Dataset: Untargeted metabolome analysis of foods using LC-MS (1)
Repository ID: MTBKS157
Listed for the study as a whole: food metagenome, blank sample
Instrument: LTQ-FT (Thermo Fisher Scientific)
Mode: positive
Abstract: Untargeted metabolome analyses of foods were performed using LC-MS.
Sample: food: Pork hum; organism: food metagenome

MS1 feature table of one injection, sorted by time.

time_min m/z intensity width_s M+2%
35.10 493.073 6.9e4 12 -
35.13 493.685 1.2e5 7 -
35.13 648.853 8.6e4 14 -
35.13 666.859 6.6e4 16 -
35.16 623.679 6.4e4 10 -
35.19 569.314 1.1e5 11 -
35.19 710.889 8.6e4 12 -
35.19 462.596 7.9e4 9 -
35.19 666.863 7.7e4 19 -
35.19 554.705 6.2e4 5 -
35.22 569.114 1.3e5 12 -
35.22 565.906 7.3e4 7 -
35.22 710.638 5.6e4 12 -
35.22 569.514 5.5e4 9 -
35.25 568.713 1.4e5 14 -
35.25 565.707 7.0e4 14 -
35.27 462.255 5.7e4 14 -
35.27 263.139 5.3e4 21 -
35.30 555.107 2.0e5 10 -
35.30 692.878 1.5e5 9 -
35.30 295.129 9.6e4 16 -
35.30 693.630 8.0e4 10 -
35.30 442.266 6.4e4 10 -
35.30 555.307 5.6e4 10 -
35.33 462.423 8.1e4 14 -
35.33 1017.046 6.1e4 12 -
35.33 292.129 5.0e4 16 -
35.36 598.586 7.8e4 7 -
35.36 598.837 7.5e4 9 -
35.36 695.094 7.2e4 12 -
35.36 695.347 6.6e4 16 -
35.39 809.434 1.6e5 14 -
35.39 561.658 1.6e5 10 -
35.39 560.061 1.5e5 9 -
35.39 559.811 9.4e4 10 -
35.39 694.660 6.9e4 7 -
35.42 656.022 1.8e5 10 -
35.42 517.262 1.1e5 14 -
35.42 607.452 8.9e4 19 -
35.42 567.810 7.8e4 10 -
35.42 779.394 6.8e4 14 -
35.42 615.852 6.0e4 9 -
35.45 694.229 1.6e5 10 -
35.45 694.373 1.5e5 12 -
35.45 971.320 1.0e5 9 -
35.45 971.521 9.5e4 9 -
35.45 607.577 8.4e4 10 -
35.45 567.560 8.2e4 12 -
35.45 971.119 7.7e4 12 -
35.45 694.513 7.0e4 12 -
35.45 583.534 5.8e4 12 -
35.48 809.601 1.6e5 12 -
35.48 583.735 9.0e4 10 -
35.48 600.199 7.6e4 15 -
35.48 583.935 7.3e4 9 -
35.48 686.080 6.5e4 37 -
35.48 792.916 6.3e4 7 -
35.48 686.228 6.0e4 7 -
35.51 727.605 1.1e5 12 -
35.51 799.930 9.5e4 10 -
35.51 800.097 7.9e4 14 -
35.51 547.609 7.8e4 12 -
35.51 959.913 5.0e4 12 -
35.53 809.768 1.0e5 8 -
35.53 727.356 7.4e4 14 -
35.53 737.565 5.4e4 10 -
35.53 600.324 5.3e4 10 -
35.53 685.936 5.3e4 22 -
35.56 263.139 1.9e5 14 -
35.56 685.797 5.9e4 15 -
35.59 447.853 2.0e5 12 -
35.59 405.895 9.4e4 8 -
35.59 608.339 7.5e4 8 -
35.59 686.085 7.3e4 18 -
35.59 295.165 6.6e4 7 -
35.59 606.289 6.1e4 15 -
35.59 690.531 5.1e4 29 -
35.62 1118.123 1.9e5 12 -
35.62 559.551 1.5e5 13 -
35.62 448.254 1.4e5 10 -
35.62 559.801 1.4e5 15 -
35.62 561.558 7.5e4 8 -
35.62 448.454 7.0e4 13 -
35.62 737.396 6.3e4 8 -
35.62 539.595 5.3e4 51 -
35.64 854.437 8.2e4 13 -
35.64 607.701 7.2e4 8 -
35.64 657.342 5.8e4 17 -
35.67 639.789 1.1e5 10 -
35.67 810.266 7.6e4 13 -
35.70 836.432 2.0e5 10 -
35.73 606.293 1.6e5 10 -
35.73 543.800 1.2e5 9 -
35.73 543.549 1.1e5 12 -
35.73 854.452 1.0e5 10 -
35.73 855.201 6.2e4 9 -
35.76 616.597 1.3e5 10 -
35.76 616.345 1.3e5 9 -
35.76 854.701 1.3e5 10 -
35.76 694.230 8.2e4 20 -
35.76 555.779 6.9e4 12 -
35.76 854.199 6.8e4 9 -
35.76 607.949 5.2e4 12 -
35.79 742.396 7.6e4 10 -
35.79 864.943 7.5e4 10 -
35.79 742.648 6.9e4 12 -
35.79 594.321 6.4e4 7 -
35.82 604.298 8.2e4 21 -
35.82 594.119 6.0e4 9 -
35.82 670.368 5.5e4 12 -
35.82 501.748 5.3e4 14 -
35.84 1276.568 8.5e4 22 32
35.84 739.965 6.2e4 8 -
35.84 739.363 5.2e4 12 -
35.87 739.766 7.6e4 12 -
35.87 692.863 6.4e4 15 -
35.87 924.455 5.1e4 10 -
35.90 739.565 7.5e4 12 -
35.90 711.866 7.0e4 15 -
35.92 431.900 6.8e4 11 -
35.92 808.420 6.2e4 11 -
35.92 808.219 6.0e4 13 -
35.92 673.681 5.8e4 10 -
35.92 719.017 5.4e4 21 -
35.95 762.070 5.5e4 9 -
36.00 383.229 1.0e5 16 -
36.00 674.016 5.8e4 16 -
36.03 1125.721 5.6e4 29 -
36.05 683.373 1.0e5 14 -
36.08 872.897 5.5e4 8 -
36.08 639.239 5.4e4 17 -
36.11 597.325 1.9e5 11 -
36.11 329.150 1.8e5 16 -
36.11 543.539 1.5e5 13 -
36.11 543.289 1.4e5 11 -
36.13 597.074 1.1e5 11 -
36.13 692.373 8.4e4 46 -
36.13 872.750 6.2e4 10 -
36.16 477.636 8.2e4 12 -
36.19 685.857 8.4e4 17 -
36.19 747.330 5.2e4 13 -
36.19 494.529 5.0e4 10 -
36.21 587.735 9.7e4 15 -
36.21 627.134 6.5e4 10 -
36.24 477.302 1.0e5 15 -
36.24 626.933 8.7e4 12 -
36.24 783.663 6.5e4 10 -
36.24 822.628 6.5e4 18 -
36.24 1125.887 6.4e4 19 -
36.27 560.062 9.5e4 14 -
36.27 559.810 9.1e4 14 -
36.27 1109.089 8.4e4 12 -
36.27 783.414 7.2e4 10 -
36.27 685.521 7.1e4 17 -
36.27 628.840 5.4e4 26 -
36.30 562.815 1.0e5 12 -
36.30 562.565 7.9e4 12 -
36.30 816.383 5.6e4 17 -
36.33 862.424 1.4e5 12 -
36.33 837.951 7.6e4 22 -
36.33 685.690 7.3e4 22 -
36.33 718.528 5.3e4 12 -
36.36 743.878 2.0e5 12 -
36.36 863.176 1.3e5 8 -
36.36 743.628 1.3e5 8 -
36.36 744.381 7.8e4 10 -
36.36 718.245 5.1e4 12 -
36.38 718.388 7.2e4 8 -
36.38 587.879 6.4e4 19 -
36.41 599.282 7.8e4 14 -
36.44 263.139 2.0e5 17 -
36.44 1029.183 1.1e5 9 -
36.44 553.914 6.9e4 9 -
36.47 606.987 2.0e5 12 -
36.47 910.229 1.4e5 12 -
36.50 727.982 1.4e5 14 -
36.50 606.820 1.1e5 12 -
36.50 909.978 1.1e5 14 -
36.50 728.782 1.1e5 14 -
36.50 690.105 1.0e5 10 -
36.50 607.489 9.4e4 14 -
36.50 909.726 7.5e4 17 -
36.50 784.632 6.7e4 10 -
36.50 597.276 5.6e4 14 -
36.50 786.786 5.5e4 14 -
36.50 828.194 5.2e4 26 -
36.53 784.885 6.0e4 7 -
36.53 718.671 5.2e4 19 -
36.53 709.902 5.1e4 14 -
36.56 568.124 9.9e4 12 -
36.56 568.324 7.9e4 10 -
36.56 539.288 7.5e4 5 -
36.56 618.739 7.4e4 14 -
36.56 874.915 6.9e4 15 -
36.59 1009.416 6.6e4 14 -
36.59 554.903 5.4e4 5 -
36.61 618.538 8.4e4 10 -
36.61 692.895 7.3e4 14 -
36.61 618.337 5.4e4 12 -
36.64 334.140 1.7e5 16 -
36.64 461.432 1.5e5 14 -
36.64 921.857 1.4e5 15 -
36.64 850.844 1.1e5 14 -
36.64 773.368 8.2e4 17 -
36.64 607.323 6.1e4 5 -
36.67 857.921 1.1e5 14 -
36.67 461.933 1.0e5 14 -
36.67 740.050 7.1e4 17 -
36.70 565.512 9.5e4 9 -
36.70 1084.511 8.5e4 10 -
36.70 536.059 7.1e4 7 -
36.70 576.915 6.7e4 12 -
36.70 630.353 6.7e4 10 -
36.70 565.311 6.3e4 7 -
36.70 691.871 6.2e4 14 -
36.70 1348.912 5.6e4 56 -
36.73 769.688 1.4e5 14 -
36.73 740.056 9.8e4 7 -
36.73 565.712 7.1e4 9 -
36.73 565.111 7.1e4 14 -
36.73 576.715 5.9e4 10 -
36.79 609.880 7.1e4 10 -
36.79 523.485 6.6e4 7 -
36.79 595.326 6.3e4 10 -
36.79 641.855 6.1e4 12 -
36.79 513.685 5.4e4 10 -
36.79 514.086 5.1e4 14 -
36.81 592.812 1.7e5 9 -
36.81 551.104 1.7e5 10 -
36.81 688.628 1.2e5 12 -
36.81 551.305 1.2e5 10 -
36.81 550.903 1.1e5 9 -
36.81 642.105 9.9e4 12 -
36.81 513.886 7.8e4 12 -
36.84 593.063 1.7e5 9 -
36.84 874.417 9.0e4 14 -
36.84 338.213 8.7e4 12 -
36.84 653.854 8.2e4 10 -
36.84 688.378 8.2e4 10 -
36.84 711.135 5.8e4 9 -
36.84 523.285 5.5e4 10 -
36.84 523.686 5.1e4 12 -
36.87 654.105 1.3e5 10 -
36.87 657.362 6.8e4 9 -
36.90 643.987 1.2e5 11 -
36.90 927.737 9.6e4 12 -
36.90 245.185 8.1e4 23 -
36.93 742.190 1.3e5 11 -
36.93 591.802 9.5e4 11 -
36.93 591.552 7.4e4 12 -
36.93 530.853 6.2e4 12 -
36.93 563.802 5.1e4 11 -
36.96 742.791 2.0e5 12 -
36.96 618.660 1.3e5 14 -
36.96 619.328 1.3e5 11 -
36.96 530.710 7.0e4 14 -
36.96 530.567 6.4e4 11 -
36.96 563.551 5.3e4 12 -
36.99 742.992 1.5e5 11 -
36.99 927.988 9.4e4 14 -
36.99 692.397 5.3e4 11 -
37.02 698.608 8.3e4 12 -
37.05 667.713 1.9e5 9 -
37.05 697.856 1.4e5 12 -
37.08 773.205 1.2e5 9 -
37.08 773.606 1.0e5 12 -
37.08 864.339 9.4e4 12 -
37.08 554.120 5.1e4 11 -
37.11 773.406 1.3e5 11 -
37.11 773.807 7.0e4 12 -
37.11 773.005 6.6e4 11 -
37.14 454.754 6.8e4 7 -
37.14 793.816 6.5e4 11 -
37.17 604.332 1.2e5 12 -
37.17 605.669 1.1e5 9 -
37.17 793.414 1.0e5 9 -
37.17 604.580 6.5e4 7 -
37.17 637.829 6.2e4 16 -
37.20 604.080 8.8e4 13 -
37.20 454.504 8.4e4 14 -
37.20 483.666 7.4e4 11 -
37.23 716.763 5.6e4 13 -
37.23 683.098 5.6e4 11 -
37.26 772.384 1.9e5 11 -
37.26 958.951 1.4e5 12 -
37.29 714.350 1.6e5 16 -
37.29 713.852 1.2e5 12 -
37.29 714.604 7.1e4 16 -
37.29 673.095 6.9e4 12 -
37.32 479.766 1.2e5 14 -
37.32 577.059 7.6e4 7 -
37.35 672.844 1.4e5 12 -
37.35 632.937 7.4e4 16 -
37.38 685.589 1.2e5 10 -
37.38 672.594 6.9e4 15 -
37.38 633.082 6.5e4 7 -
37.38 572.653 6.0e4 10 -
37.40 479.516 1.3e5 14 -
37.40 685.339 1.1e5 9 -
37.40 773.402 9.1e4 10 -
37.40 738.260 7.4e4 15 -
37.40 763.781 6.1e4 12 -
37.40 429.992 5.9e4 8 -
37.43 809.156 1.1e5 12 -
37.43 792.398 9.6e4 12 -
37.43 603.492 9.1e4 14 -
37.43 570.038 8.6e4 13 -
37.43 570.289 7.6e4 14 -
37.43 705.856 7.1e4 12 -
37.43 603.660 6.9e4 8 -
37.43 808.906 6.6e4 12 -
37.43 859.006 6.2e4 34 -
37.43 660.331 6.1e4 8 -
37.43 724.190 6.0e4 12 -
37.43 915.364 5.5e4 12 -
37.46 377.461 1.7e5 10 -
37.46 377.711 1.5e5 10 -
37.46 595.300 6.9e4 15 -
37.46 660.499 6.0e4 10 -
37.46 705.605 5.9e4 15 -
37.46 569.787 5.6e4 12 -
37.46 941.496 5.6e4 21 -
37.49 562.803 1.5e5 12 -
37.49 562.552 1.3e5 12 -
37.49 795.913 9.6e4 12 -
37.49 858.881 7.7e4 17 -
37.49 749.733 5.9e4 10 -
37.49 753.915 5.6e4 10 -
37.49 636.343 5.2e4 18 -
37.49 629.102 5.1e4 10 -
37.51 726.071 7.5e4 12 -
37.51 763.669 6.8e4 12 -
37.51 487.930 6.8e4 10 -
37.51 571.550 6.4e4 12 -
37.54 710.626 1.4e5 10 -
37.54 571.300 7.4e4 8 -
37.54 947.163 5.1e4 10 -
37.57 616.818 1.3e5 7 -
37.57 617.069 1.1e5 13 -
37.57 989.162 9.1e4 8 -
37.57 763.674 7.7e4 22 -
37.57 710.375 7.4e4 10 -
37.57 711.125 5.5e4 10 -
37.60 830.665 1.1e5 10 -
37.60 851.381 7.3e4 13 -
37.60 963.470 7.0e4 10 -
37.62 830.915 1.8e5 10 -
37.62 503.487 8.5e4 5 -
37.62 663.545 6.0e4 8 -
37.62 602.120 5.3e4 8 -
37.65 763.561 1.0e5 8 -
37.65 667.696 5.9e4 12 -
37.65 829.178 5.8e4 12 -
37.65 687.307 5.3e4 31 -
37.65 828.927 5.2e4 12 -
37.68 763.451 7.8e4 7 -
37.68 349.726 5.9e4 12 -
37.71 837.473 2.0e5 12 -
37.71 527.535 1.6e5 12 -
37.71 862.924 1.5e5 10 -
37.71 950.933 8.6e4 9 -
37.71 674.480 6.7e4 60 -
37.71 703.043 6.2e4 10 -
37.71 562.318 6.0e4 13 -
37.71 951.185 5.9e4 12 -
37.71 1057.535 5.9e4 7 -
37.71 704.874 5.9e4 17 -
37.74 527.284 1.7e5 12 -
37.74 863.677 1.5e5 12 -
37.74 643.683 1.0e5 12 -
37.74 503.688 9.4e4 12 -
37.74 422.229 5.2e4 9 -
37.77 385.245 9.9e4 14 -
37.77 675.148 7.7e4 10 -
37.80 674.748 1.5e5 8 -
37.80 674.948 1.2e5 10 -
37.80 483.266 1.0e5 12 -
37.80 483.014 6.6e4 10 -
37.80 842.933 5.9e4 14 -
37.80 827.881 5.1e4 10 -
37.82 843.184 1.3e5 10 -
37.82 674.549 1.1e5 10 -
37.82 640.367 1.1e5 10 -
37.82 704.372 1.1e5 17 -
37.82 843.433 1.0e5 10 -
37.82 563.699 7.6e4 8 -
37.82 703.871 7.3e4 9 -
37.82 483.264 6.7e4 14 -
37.82 944.477 6.5e4 10 -
37.82 563.298 6.4e4 14 -
37.82 704.121 6.3e4 16 -
37.82 576.798 5.7e4 8 -
37.82 576.548 5.3e4 8 -
37.85 413.276 1.3e5 14 -
37.85 563.499 8.8e4 14 -
37.85 507.209 7.5e4 14 -
37.85 675.150 5.3e4 5 -
37.88 686.113 1.2e5 14 -
37.88 549.693 8.3e4 11 -
37.88 827.680 5.6e4 34 -
